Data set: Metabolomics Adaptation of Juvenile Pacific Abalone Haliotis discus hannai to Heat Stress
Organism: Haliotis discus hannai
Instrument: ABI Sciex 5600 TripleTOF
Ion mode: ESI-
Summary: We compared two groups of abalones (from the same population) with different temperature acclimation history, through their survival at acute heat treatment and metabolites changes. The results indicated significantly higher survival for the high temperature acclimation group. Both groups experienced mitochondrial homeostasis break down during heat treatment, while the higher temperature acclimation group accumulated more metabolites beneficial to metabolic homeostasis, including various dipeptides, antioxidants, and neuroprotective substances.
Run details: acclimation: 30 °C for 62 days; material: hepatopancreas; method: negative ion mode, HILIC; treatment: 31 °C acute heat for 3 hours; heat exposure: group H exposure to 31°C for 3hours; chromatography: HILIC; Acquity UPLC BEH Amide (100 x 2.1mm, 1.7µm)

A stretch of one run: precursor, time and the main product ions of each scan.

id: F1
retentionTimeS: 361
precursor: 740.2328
mz_array: [737.8295, 722.3336, 660.2964, 639.1238, 636.2139, 457.1763, 443.1985, 431.2130, 424.1596, 406.2324, 383.1185, 371.1356, 361.0820, 350.1349, 288.0604, 279.1082, 244.1542, 241.9960, 231.8881, 229.0805, 208.0631, 194.0314, 182.0372, 175.0262, 162.0213, 128.0378, 100.0032, 61.9867]
intensity_array: [33.33, 33.33, 33.33, 33.33, 33.33, 28.58, 28.58, 28.58, 28.58, 28.58, 28.58, 28.58, 28.58, 28.58, 28.58, 28.58, 28.58, 28.58, 28.58, 33.33, 28.58, 28.58, 28.58, 28.58, 66.66, 28.58, 28.58, 100.00]

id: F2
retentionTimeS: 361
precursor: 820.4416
mz_array: [817.8840, 802.3926, 740.4772, 740.3624, 740.1789, 453.2007, 309.1402, 275.1102, 274.1112, 256.0949, 156.0281, 155.0502, 61.9879]
intensity_array: [34.58, 17.29, 17.29, 17.29, 100.00, 17.29, 17.29, 17.29, 17.29, 17.29, 17.29, 17.29, 17.29]

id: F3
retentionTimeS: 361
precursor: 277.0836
mz_array: [241.0920, 197.0461, 131.0368, 128.0411, 127.0349, 126.0279, 125.0737, 113.0197, 112.0388, 101.0219, 99.0093, 97.0281, 89.0276, 87.0078, 86.0365, 85.0293, 83.0736, 80.9192, 79.9601, 78.9654, 75.0114, 73.0322, 71.0155, 61.9901, 59.0117, 58.0067, 55.0193, 43.0076]
intensity_array: [100.00, 100.00, 42.86, 42.86, 42.86, 42.86, 42.86, 100.00, 42.86, 100.00, 42.86, 42.86, 50.00, 42.86, 42.86, 50.00, 42.86, 42.86, 42.86, 42.86, 100.00, 42.86, 50.00, 100.00, 50.00, 42.86, 42.86, 42.86]

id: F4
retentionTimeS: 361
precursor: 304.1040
mz_array: [61.9879]
intensity_array: [100.00]

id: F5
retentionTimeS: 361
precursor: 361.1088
mz_array: [343.0687, 331.0771, 269.0351, 242.0596, 239.0301, 209.0110, 202.1024, 170.0554, 147.0628, 145.0553, 141.0116, 128.0347, 124.9983, 116.9283, 115.0290, 113.0242, 106.9861, 104.0327, 100.9894, 94.9875, 85.0241, 83.0556, 81.0255, 78.9592, 71.0143, 61.9956, 59.0160, 57.0368]
intensity_array: [40.01, 40.01, 20.00, 20.00, 20.00, 20.00, 17.14, 17.14, 20.00, 20.00, 20.00, 40.01, 80.01, 17.14, 17.14, 17.14, 100.00, 20.00, 59.97, 59.97, 20.00, 17.14, 17.14, 80.01, 40.01, 20.00, 59.97, 17.14]

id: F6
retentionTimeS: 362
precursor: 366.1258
mz_array: [361.0876, 322.1022, 202.0026, 200.0499, 186.0198, 184.0756, 171.0832, 168.0619, 167.0832, 166.0675, 159.0019, 157.0199, 154.0911, 140.0022, 135.0517, 131.0432, 128.0363, 126.9731, 125.0046, 124.0073, 122.9766, 99.0093, 80.9635, 79.9551, 73.0334, 71.0131, 65.0362, 61.9879]
intensity_array: [9.75, 4.88, 4.88, 4.88, 4.18, 4.18, 4.18, 4.18, 4.18, 4.18, 4.18, 4.18, 4.18, 4.18, 4.18, 4.18, 4.18, 4.18, 4.18, 100.00, 4.18, 4.18, 4.18, 9.75, 4.18, 9.75, 4.18, 9.75]

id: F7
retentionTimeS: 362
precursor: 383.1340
mz_array: [134.0460, 74.9895]
intensity_array: [100.00, 6.23]

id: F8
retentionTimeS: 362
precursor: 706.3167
mz_array: [688.3030, 662.2267, 646.1531, 605.2380, 564.1447, 560.2495, 559.1956, 556.0795, 548.0460, 545.9984, 543.0896, 524.0325, 514.9584, 514.1838, 503.1038, 502.0106, 493.0926, 316.1450, 257.0721, 239.0605, 213.0695, 211.0027, 198.0494, 197.0638, 156.0283, 154.0545, 135.0370, 112.0388]
intensity_array: [33.33, 33.33, 33.33, 66.67, 28.57, 28.57, 28.57, 28.57, 28.57, 28.57, 28.57, 28.57, 28.57, 28.57, 28.57, 66.67, 33.33, 33.33, 33.33, 33.33, 33.33, 33.33, 33.33, 33.33, 33.33, 100.00, 33.33, 100.00]

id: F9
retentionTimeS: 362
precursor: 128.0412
mz_array: [76.9714, 59.9677]
intensity_array: [100.00, 85.69]

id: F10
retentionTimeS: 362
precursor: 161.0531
mz_array: [132.0231, 101.0614, 95.0081, 89.0236, 81.0457, 72.9685, 71.0238, 61.9990, 60.9917, 59.0117, 57.0325, 55.0183, 51.0241, 45.0006, 43.0168]
intensity_array: [28.56, 33.33, 28.56, 28.56, 28.56, 33.33, 33.33, 28.56, 100.00, 100.00, 28.56, 66.65, 28.56, 28.56, 33.33]

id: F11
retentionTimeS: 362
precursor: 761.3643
mz_array: [758.9742, 681.1837, 641.1154, 611.1436, 602.9377, 597.1785, 596.0527, 593.2734, 591.1736, 590.0773, 580.0668, 579.1026, 557.2101, 548.0954, 539.2059, 437.1400, 318.0995, 311.1848, 308.9552, 293.0215, 276.0857, 268.0012, 258.1458, 240.0828, 234.0677, 227.0560, 133.0164, 89.0302]
intensity_array: [50.00, 50.00, 100.00, 42.85, 42.85, 42.85, 42.85, 42.85, 42.85, 42.85, 42.85, 42.85, 42.85, 42.85, 42.85, 50.00, 50.00, 42.85, 42.85, 42.85, 42.85, 42.85, 42.85, 42.85, 50.00, 50.00, 50.00, 42.85]

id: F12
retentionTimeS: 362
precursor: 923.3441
mz_array: [879.2885, 863.1449, 773.3078, 761.3299, 663.2144, 658.2043, 656.2372, 613.1567, 603.2207, 594.1808, 585.5731, 581.0488, 549.2805, 501.1891, 500.2552, 496.1618, 494.9699, 469.0617, 444.9550, 419.9910, 380.1210, 352.0258, 309.1776, 305.0328, 287.1169, 245.1083, 232.0617, 175.0282]
intensity_array: [20.10, 20.10, 20.10, 100.00, 17.23, 17.23, 17.23, 17.23, 17.23, 17.23, 17.23, 17.23, 17.23, 17.23, 17.23, 17.23, 17.23, 17.23, 17.23, 17.23, 17.23, 17.23, 17.23, 17.23, 17.23, 17.23, 17.23, 20.10]
